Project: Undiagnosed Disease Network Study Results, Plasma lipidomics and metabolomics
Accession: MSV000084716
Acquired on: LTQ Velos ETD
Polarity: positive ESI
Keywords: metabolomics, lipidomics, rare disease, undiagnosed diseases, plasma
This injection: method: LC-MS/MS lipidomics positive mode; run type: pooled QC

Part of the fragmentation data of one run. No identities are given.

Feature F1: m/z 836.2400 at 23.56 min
STRONG (above 50% of base peak): [652.5998]
MEDIUM (10-50%): [146.9817 / 357.0682 / 653.6042 / 776.5927]
WEAK (below 10%): [149.0448 / 221.0843 / 223.0805 / 225.0430 / 283.0476 / 285.0101 / 299.0616 / 301.0587 / 355.0694 / 356.0706 / 358.0701 / 359.0621 / 777.5955]

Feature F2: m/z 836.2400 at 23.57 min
STRONG (above 50% of base peak): [776.6542 / 777.6532]
MEDIUM (10-50%): [357.0766]
WEAK (below 10%): [355.0921 / 356.0828 / 358.0856 / 359.1367 / 652.7442]

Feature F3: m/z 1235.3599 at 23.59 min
STRONG (above 50% of base peak): [429.1264 / 1187.3525]
MEDIUM (10-50%): [283.0606 / 341.2025 / 343.0682 / 355.2606 / 356.2131 / 372.1728 / 430.4452 / 431.2546 / 503.1916 / 504.1096 / 816.0557 / 1184.0917 / 1186.6759 / 1201.4780]
WEAK (below 10%): [619.7791 / 817.3450]

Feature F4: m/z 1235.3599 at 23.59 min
STRONG (above 50% of base peak): [1186.2115]
MEDIUM (10-50%): [341.0345 / 342.0854 / 355.0170 / 356.1398 / 827.8417 / 1185.2610]
WEAK (below 10%): [281.1791 / 369.0801 / 429.0100 / 430.0064 / 504.1140 / 578.3447 / 706.6545 / 742.0141 / 873.5873 / 962.7307 / 1200.3097]

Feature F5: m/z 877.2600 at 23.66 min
STRONG (above 50% of base peak): [184.0946]
MEDIUM (10-50%): [554.5599 / 800.7078 / 809.7250 / 817.7418]
WEAK (below 10%): [529.6669 / 547.6108 / 577.7651 / 641.5955 / 789.0472 / 789.9814 / 792.8751 / 796.8448 / 818.5139 / 819.9074 / 846.7894 / 848.9514 / 862.7582]

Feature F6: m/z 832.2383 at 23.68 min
STRONG (above 50% of base peak): [355.0696]
MEDIUM (10-50%): [149.0447 / 221.0843 / 225.0429 / 239.0948 / 281.0508 / 285.0093 / 299.0615 / 341.0175 / 359.0280 / 400.9841 / 415.0364]
WEAK (below 10%): [147.0658 / 167.0555 / 266.9984 / 326.9659 / 344.9753 / 429.0891]

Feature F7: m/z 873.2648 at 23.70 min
STRONG (above 50% of base peak): [813.5992 / 814.6343]
MEDIUM (10-50%): [812.6196 / 843.7314]
WEAK (below 10%): [268.0956 / 422.2892 / 506.3530 / 689.6008 / 731.6697 / 753.6194 / 795.2622 / 797.7638 / 798.8776 / 810.6874 / 837.7720 / 841.5272 / 854.8507 / 856.0175]

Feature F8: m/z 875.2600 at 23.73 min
STRONG (above 50% of base peak): [815.6713 / 816.6265]
MEDIUM (10-50%): [184.2010]
WEAK (below 10%): [550.4912 / 692.7615 / 840.7650 / 857.6461]

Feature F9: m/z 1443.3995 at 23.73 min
STRONG (above 50% of base peak): [1409.0590]
MEDIUM (10-50%): [340.9964 / 354.9640 / 356.0818 / 429.0012 / 429.9971 / 431.0620 / 1407.8812]
WEAK (below 10%): [325.0257 / 342.0693 / 357.1087 / 370.9655 / 445.1569 / 503.0675 / 504.0430 / 505.0179 / 1392.4208 / 1393.2882]

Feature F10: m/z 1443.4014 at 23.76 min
STRONG (above 50% of base peak): [1408.2260]
MEDIUM (10-50%): [341.1329 / 355.2009 / 429.1040 / 430.1768 / 503.1594 / 577.1129 / 1390.4478]
WEAK (below 10%): [325.2263 / 356.1189 / 369.1796 / 415.0447 / 445.0554 / 578.0414 / 948.3018 / 1185.3557 / 1392.8390 / 1405.5177]

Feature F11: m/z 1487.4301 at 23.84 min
STRONG (above 50% of base peak): [1399.7440]
MEDIUM (10-50%): [1430.7296 / 1470.5712]

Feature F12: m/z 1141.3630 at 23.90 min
STRONG (above 50% of base peak): [825.7549 / 861.9768 / 888.2415 / 1052.0553 / 1053.5336 / 1060.3043 / 1061.0739 / 1091.0580 / 1105.8265]
MEDIUM (10-50%): [726.2025 / 808.7004 / 810.6899 / 824.9445 / 827.4689 / 832.1728 / 859.5284 / 903.7101 / 1095.7328]

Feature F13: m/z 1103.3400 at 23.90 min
STRONG (above 50% of base peak): [237.0793]
MEDIUM (10-50%): [223.0641 / 238.0795 / 239.0757]
WEAK (below 10%): [149.0452 / 163.0604 / 224.0634 / 225.0437 / 240.0784 / 311.0978]

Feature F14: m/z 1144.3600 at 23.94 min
STRONG (above 50% of base peak): [823.6851]
MEDIUM (10-50%): [640.7628 / 755.5303 / 824.7761 / 960.6179 / 976.9716 / 1082.7505 / 1093.9608 / 1097.7982 / 1124.5099]
WEAK (below 10%): [368.2633 / 522.3813 / 861.6681 / 922.8785 / 1059.6554]

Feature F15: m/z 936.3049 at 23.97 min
STRONG (above 50% of base peak): [237.0424]
MEDIUM (10-50%): [311.0761 / 371.0611]
WEAK (below 10%): [207.0835 / 223.0290 / 340.9985 / 355.0510 / 385.1762 / 429.0880 / 445.0609 / 459.1166 / 533.1111 / 607.2738 / 681.2140 / 755.0923 / 824.7581 / 850.7472 / 851.7654]

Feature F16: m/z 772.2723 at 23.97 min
STRONG (above 50% of base peak): [221.0844 / 225.0428]
MEDIUM (10-50%): [149.0448 / 184.0732 / 207.0323 / 239.0948 / 281.0509 / 295.1032 / 299.0616]
WEAK (below 10%): [147.0657 / 167.0553 / 209.0118 / 285.0094 / 355.0697 / 369.1219]

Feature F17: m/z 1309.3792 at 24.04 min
STRONG (above 50% of base peak): [1261.0486]
MEDIUM (10-50%): [355.0565 / 356.1286 / 371.0840 / 429.1220 / 430.0424 / 431.1259 / 445.1104 / 503.1226 / 505.1124 / 1221.9177 / 1275.0627]
WEAK (below 10%): [280.9531 / 345.9775 / 894.7000 / 1222.9125 / 1244.6573 / 1258.9142]

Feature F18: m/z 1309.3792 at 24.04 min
STRONG (above 50% of base peak): [1260.3318]
MEDIUM (10-50%): [281.0830 / 341.1172 / 355.0984 / 356.1853 / 429.0631 / 430.1128 / 503.2310 / 504.1230 / 578.2131 / 1133.0444 / 1220.9327 / 1258.4596 / 1259.5043 / 1274.3389]
WEAK (below 10%): [327.9699 / 1022.1423 / 1244.4049]

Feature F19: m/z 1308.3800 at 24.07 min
STRONG (above 50% of base peak): [1259.1881]
MEDIUM (10-50%): [341.0043 / 355.0932 / 429.1880 / 503.1152 / 903.4974 / 1249.9659]
WEAK (below 10%): [266.9953 / 445.1015 / 799.1061 / 874.8647 / 951.0338 / 1144.8007 / 1220.3042 / 1243.2875 / 1273.3770 / 1275.4227 / 1298.6530]

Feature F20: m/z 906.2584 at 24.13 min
STRONG (above 50% of base peak): [149.0448 / 221.0844 / 341.0178 / 355.0698 / 359.0282]
MEDIUM (10-50%): [184.0732 / 225.0429 / 239.0949 / 281.0509 / 285.0095 / 299.0615 / 400.9846 / 415.0363 / 429.0887]
WEAK (below 10%): [167.0555 / 266.9991 / 344.9762 / 418.9951]

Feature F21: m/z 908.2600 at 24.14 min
STRONG (above 50% of base peak): [149.0449 / 221.0845 / 225.0430 / 281.0509 / 299.0617 / 341.0179 / 355.0700 / 357.0675 / 359.0284]
MEDIUM (10-50%): [239.0950 / 285.0100 / 342.0184 / 343.0159 / 356.0707 / 360.0285 / 361.0265 / 429.0889 / 431.0870]

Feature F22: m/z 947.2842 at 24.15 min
STRONG (above 50% of base peak): [837.8713 / 862.9017 / 864.6824]
MEDIUM (10-50%): [434.3627 / 765.9143 / 800.5181 / 807.9090 / 888.9476 / 897.9348 / 908.7700 / 910.6870]
WEAK (below 10%): [822.8259 / 887.3745]

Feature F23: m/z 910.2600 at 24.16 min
STRONG (above 50% of base peak): [149.0448 / 221.0843 / 225.0427 / 341.0168 / 343.0154 / 355.0697 / 356.0706 / 357.0681 / 359.0296 / 361.0260]
MEDIUM (10-50%): [222.0850 / 223.0809 / 281.0510 / 283.0473 / 299.0620 / 342.0169 / 358.0682 / 360.0284]

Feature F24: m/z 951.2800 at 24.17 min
STRONG (above 50% of base peak): [866.7380 / 891.7164 / 892.7385]
MEDIUM (10-50%): [400.9454 / 548.6833 / 586.6674 / 627.6619 / 633.7919 / 669.6765 / 705.8678 / 729.9583 / 787.4714 / 811.7032 / 839.8204 / 870.0076 / 893.5745 / 902.2032 / 933.9717]

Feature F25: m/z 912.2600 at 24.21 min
STRONG (above 50% of base peak): [149.0449 / 221.0842 / 283.0484 / 343.0157 / 357.0679 / 358.0693 / 361.0273]
MEDIUM (10-50%): [151.0413 / 222.0842 / 223.0812 / 281.0520 / 301.0593 / 344.0151 / 345.0132 / 356.0706 / 359.0647 / 360.0277 / 362.0258]

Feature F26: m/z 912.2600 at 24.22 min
STRONG (above 50% of base peak): [357.0568 / 431.0723 / 432.0555 / 433.0748]
MEDIUM (10-50%): [343.0027 / 343.9978 / 344.9824 / 355.0726 / 356.0348 / 358.0617 / 359.0417 / 360.0441 / 429.1361 / 430.0915 / 434.1406 / 435.0705 / 826.7885 / 895.0878]

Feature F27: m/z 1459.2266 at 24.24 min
STRONG (above 50% of base peak): [1323.1262 / 1337.0509 / 1411.2955]
MEDIUM (10-50%): [860.7144 / 1161.0181 / 1235.1031 / 1249.1586 / 1263.2305 / 1338.5222 / 1353.0729 / 1410.6155 / 1425.0645 / 1427.2603]
WEAK (below 10%): [902.1725 / 1027.1031 / 1232.7937 / 1262.2260 / 1443.3452]

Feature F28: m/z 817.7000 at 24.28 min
STRONG (above 50% of base peak): [184.0613]
MEDIUM (10-50%): [185.0574 / 799.7448]
WEAK (below 10%): [186.0376]

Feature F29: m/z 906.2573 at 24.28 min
STRONG (above 50% of base peak): [184.0731 / 221.0843 / 341.0177 / 355.0696 / 359.0281]
MEDIUM (10-50%): [149.0447 / 225.0428 / 239.0949 / 266.9993 / 281.0505 / 285.0093 / 299.0612 / 400.9848 / 415.0365 / 429.0885]
WEAK (below 10%): [167.0551 / 207.0322 / 344.9759]

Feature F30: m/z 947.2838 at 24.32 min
STRONG (above 50% of base peak): [815.8167]
MEDIUM (10-50%): [789.6602 / 865.8332 / 888.8447 / 928.9535 / 929.8814]
WEAK (below 10%): [507.5922 / 576.6725 / 614.5115 / 649.3763 / 675.6992 / 708.4238 / 816.8633 / 837.7621 / 864.8442 / 890.1001 / 910.4539 / 930.5576]

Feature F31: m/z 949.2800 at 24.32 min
STRONG (above 50% of base peak): [837.6416]
MEDIUM (10-50%): [349.2839 / 603.7957 / 632.5638 / 816.8037 / 817.8844 / 838.6602 / 866.8967 / 890.9979 / 921.0693 / 931.8884 / 934.8154 / 936.9800 / 938.0376]
WEAK (below 10%): [904.6689 / 905.9702 / 919.8148 / 925.8073]

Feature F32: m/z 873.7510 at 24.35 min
STRONG (above 50% of base peak): [815.7302]
MEDIUM (10-50%): [184.0255 / 250.1729 / 268.1357 / 427.2771 / 575.5853 / 690.8090 / 691.5875 / 789.8359 / 814.9587 / 837.7877 / 838.7106 / 855.8972 / 856.7750]
WEAK (below 10%): [576.5244 / 609.7672 / 732.9576 / 812.8814]

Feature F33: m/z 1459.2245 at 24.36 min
STRONG (above 50% of base peak): [1322.0688 / 1336.1136 / 1410.0245]
MEDIUM (10-50%): [1159.9257 / 1233.9554 / 1248.0254 / 1321.1234 / 1335.5126 / 1351.9417 / 1424.1388 / 1426.1067]
WEAK (below 10%): [1145.8947 / 1173.3638 / 1174.1637 / 1233.0134 / 1247.1478 / 1262.1558 / 1442.2642]

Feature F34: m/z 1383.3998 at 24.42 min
STRONG (above 50% of base peak): [1335.3434]
MEDIUM (10-50%): [325.0343 / 355.0499 / 356.0820 / 429.0103 / 430.0857 / 431.1659 / 503.1496 / 504.1243 / 505.1280 / 1334.4445 / 1348.7583 / 1349.3906]
WEAK (below 10%): [341.0670 / 343.0252 / 446.2991 / 1296.3788 / 1333.3673]

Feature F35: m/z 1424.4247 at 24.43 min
STRONG (above 50% of base peak): [1248.9739 / 1336.8423]
MEDIUM (10-50%): [417.3010 / 837.9475 / 838.6049 / 1174.0459 / 1223.3700 / 1247.1179 / 1254.3790 / 1262.6682 / 1263.3240 / 1357.4000 / 1366.7097 / 1384.4701 / 1407.2651]
WEAK (below 10%): [654.7795]

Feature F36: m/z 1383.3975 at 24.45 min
STRONG (above 50% of base peak): [429.0394 / 1333.6041 / 1334.4065]
MEDIUM (10-50%): [281.2543 / 340.9017 / 341.9697 / 354.9983 / 356.0640 / 369.8618 / 430.1337 / 503.1870 / 504.1635 / 578.1268 / 1088.0771 / 1262.1271 / 1325.3209 / 1348.1956]
WEAK (below 10%): [1332.2324]

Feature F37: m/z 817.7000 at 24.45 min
STRONG (above 50% of base peak): [184.0338]
MEDIUM (10-50%): [185.0204 / 186.0549 / 799.7678]

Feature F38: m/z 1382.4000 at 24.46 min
STRONG (above 50% of base peak): [355.1034 / 429.1421 / 1333.1033]
MEDIUM (10-50%): [341.0212 / 503.0067 / 577.1380 / 1332.1074 / 1333.7728 / 1347.4026]
WEAK (below 10%): [281.1246 / 325.0315 / 903.0686 / 1125.3164 / 1221.1385 / 1293.9792 / 1295.4640 / 1317.2139 / 1322.8964]

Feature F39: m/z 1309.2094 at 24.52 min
STRONG (above 50% of base peak): [1277.0557]
MEDIUM (10-50%): [1189.0930 / 1293.0648]
WEAK (below 10%): [1027.0262 / 1101.0291 / 1115.0387 / 1188.1816 / 1203.1260]

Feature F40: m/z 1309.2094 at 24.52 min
STRONG (above 50% of base peak): [1276.0844]
MEDIUM (10-50%): [1188.1279 / 1292.0884]
WEAK (below 10%): [1100.0355 / 1114.1345 / 1187.0978 / 1202.1115]

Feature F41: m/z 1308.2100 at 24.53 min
STRONG (above 50% of base peak): [1275.0988]
MEDIUM (10-50%): [1099.0626 / 1187.1198 / 1291.2856]
WEAK (below 10%): [1113.0376 / 1290.4279]

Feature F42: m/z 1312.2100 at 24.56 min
STRONG (above 50% of base peak): [1279.1820]
MEDIUM (10-50%): [1103.0447 / 1190.5106 / 1191.2137 / 1295.1373]
WEAK (below 10%): [1102.1238 / 1116.4078 / 1117.2648 / 1189.4944 / 1205.2633 / 1278.1294 / 1280.4844]

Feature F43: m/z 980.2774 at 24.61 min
STRONG (above 50% of base peak): [149.0449 / 221.0845 / 225.0430 / 281.0511 / 299.0616 / 341.0179 / 355.0699 / 359.0283 / 415.0366]
MEDIUM (10-50%): [147.0656 / 167.0556 / 207.0324 / 239.0951 / 266.9994 / 285.0097 / 344.9762 / 400.9848 / 429.0891]

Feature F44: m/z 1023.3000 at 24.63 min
STRONG (above 50% of base peak): [965.2437]
MEDIUM (10-50%): [464.4602 / 600.4962 / 835.7300 / 941.3281 / 948.1279 / 963.8463 / 975.6481]
WEAK (below 10%): [341.1438]

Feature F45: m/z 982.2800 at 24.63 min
STRONG (above 50% of base peak): [149.0448 / 221.0844 / 225.0429 / 281.0509 / 299.0615 / 341.0178 / 355.0699 / 359.0283]
MEDIUM (10-50%): [239.0949 / 285.0096 / 300.0620 / 342.0184 / 343.0161 / 356.0704 / 357.0680 / 360.0284 / 361.0266 / 415.0362]

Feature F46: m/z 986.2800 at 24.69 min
STRONG (above 50% of base peak): [282.9996 / 357.0078 / 431.0581 / 432.0585 / 433.0440 / 505.0779 / 506.1060 / 507.0745]
MEDIUM (10-50%): [281.0001 / 282.0313 / 283.9959 / 342.9711 / 358.0248 / 358.9764 / 429.0630 / 430.0746 / 504.1414 / 508.0884]

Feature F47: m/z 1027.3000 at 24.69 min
STRONG (above 50% of base peak): [537.0023 / 683.3998 / 804.3774 / 805.2317 / 839.8474 / 852.8183 / 882.5895 / 925.8460 / 929.8975 / 942.9323 / 943.6940 / 994.1079 / 1009.0594 / 1025.5349]
MEDIUM (10-50%): [465.6799 / 615.7071 / 966.6293 / 997.8900]

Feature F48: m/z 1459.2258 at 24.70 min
STRONG (above 50% of base peak): [1337.1752 / 1425.2823]
MEDIUM (10-50%): [597.1346 / 865.1979 / 939.0211 / 1100.0460 / 1101.2513 / 1175.8796 / 1209.8857 / 1234.0845 / 1249.1241 / 1323.2373 / 1389.1483 / 1396.8391 / 1402.6876 / 1411.2145 / 1417.4717 / 1427.3110]

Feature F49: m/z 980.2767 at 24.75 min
STRONG (above 50% of base peak): [149.0448 / 221.0845 / 225.0428 / 281.0507 / 299.0615 / 341.0178 / 355.0697 / 359.0280 / 415.0359]
MEDIUM (10-50%): [147.0656 / 167.0547 / 207.0326 / 239.0951 / 285.0097 / 326.9664 / 344.9763 / 400.9846 / 429.0887]

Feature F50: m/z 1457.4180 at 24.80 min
STRONG (above 50% of base peak): [1409.3613]
MEDIUM (10-50%): [355.0911 / 356.0632 / 429.3072 / 430.2942 / 431.2079 / 446.1954 / 505.1931 / 578.1523 / 1099.1462 / 1335.1855 / 1408.3762 / 1423.4473]
WEAK (below 10%): [325.0042 / 503.1766 / 519.3096 / 1187.4465 / 1422.4998]

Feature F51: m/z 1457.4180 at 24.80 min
STRONG (above 50% of base peak): [355.0952 / 1408.4382]
MEDIUM (10-50%): [325.0674 / 429.1685 / 430.0921 / 503.1127 / 504.1782 / 1407.3077 / 1421.6871 / 1422.4486]
WEAK (below 10%): [341.1143 / 356.0532 / 359.1570 / 369.1465 / 577.1494 / 1399.7626 / 1403.7268 / 1404.9886]

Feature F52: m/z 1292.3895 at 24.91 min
STRONG (above 50% of base peak): [355.0620 / 371.1573 / 445.1830]
MEDIUM (10-50%): [281.1659 / 341.1411 / 356.2018 / 359.3328 / 372.2118 / 429.2510 / 430.1958 / 446.1105 / 503.2042 / 504.0440 / 519.0869 / 520.2141 / 986.2861 / 1232.6956 / 1275.6931]

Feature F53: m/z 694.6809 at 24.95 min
STRONG (above 50% of base peak): [636.6334 / 676.6601]
MEDIUM (10-50%): [618.6716 / 677.7598]
WEAK (below 10%): [265.1838 / 308.2941 / 309.2747 / 311.3465 / 312.2760 / 364.3348 / 423.0496 / 438.3069 / 570.7379 / 638.5527 / 646.4207 / 650.3998 / 658.5710 / 659.6817]

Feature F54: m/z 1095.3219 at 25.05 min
STRONG (above 50% of base peak): [750.7578 / 1010.8798 / 1012.4232 / 1037.0494 / 1074.6063 / 1078.0746]
MEDIUM (10-50%): [465.5139 / 787.6355 / 789.8143 / 813.8065 / 868.6194 / 951.8895 / 1009.7861 / 1035.8250 / 1037.9364 / 1076.4243 / 1077.2549 / 1078.8148]

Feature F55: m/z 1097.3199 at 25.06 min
STRONG (above 50% of base peak): [1012.8582 / 1037.8650 / 1038.7490]
MEDIUM (10-50%): [423.3576 / 430.3622 / 462.5300 / 752.4705 / 756.4413 / 767.3203 / 837.6935 / 852.3558 / 921.9402 / 959.5909 / 1039.7614 / 1067.5176 / 1073.5320 / 1076.8430 / 1079.5209]

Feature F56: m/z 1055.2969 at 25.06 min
STRONG (above 50% of base peak): [149.0449 / 221.0844 / 225.0429 / 281.0510 / 299.0617 / 341.0178 / 355.0699 / 359.0282]
MEDIUM (10-50%): [239.0950 / 282.0516 / 285.0096 / 300.0623 / 342.0182 / 356.0706 / 357.0679 / 360.0290 / 361.0266 / 415.0364]

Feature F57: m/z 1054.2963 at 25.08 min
STRONG (above 50% of base peak): [149.0448 / 221.0843 / 225.0427 / 281.0507 / 299.0614 / 355.0695 / 356.0707]
MEDIUM (10-50%): [222.0849 / 239.0952 / 282.0513 / 285.0093 / 300.0628 / 341.0175 / 342.0172 / 359.0277 / 360.0290 / 415.0371 / 416.0364]

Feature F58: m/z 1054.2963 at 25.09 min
STRONG (above 50% of base peak): [149.0447 / 221.0842 / 225.0427 / 281.0507 / 299.0614 / 341.0175 / 355.0695 / 359.0281]
MEDIUM (10-50%): [167.0554 / 207.0319 / 239.0947 / 266.9994 / 285.0092 / 344.9762 / 400.9845 / 415.0360 / 429.0883]
WEAK (below 10%): [326.9653]

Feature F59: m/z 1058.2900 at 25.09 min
STRONG (above 50% of base peak): [355.0704 / 356.0493 / 357.0609 / 431.1151]
MEDIUM (10-50%): [281.0528 / 282.0725 / 283.0183 / 299.0418 / 343.0321 / 358.0469 / 359.1162 / 429.1026 / 430.0763 / 432.1306 / 504.0777 / 505.1486 / 506.1077 / 1041.4034]

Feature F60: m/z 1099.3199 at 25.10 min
STRONG (above 50% of base peak): [983.0877 / 1041.8022 / 1080.8198]
MEDIUM (10-50%): [281.0992 / 343.3059 / 356.1481 / 357.2278 / 649.4415 / 719.5721 / 795.5767 / 865.7040 / 877.0429 / 936.7225 / 966.3140 / 1011.2501 / 1030.8662 / 1040.9760]
WEAK (below 10%): [813.8535]
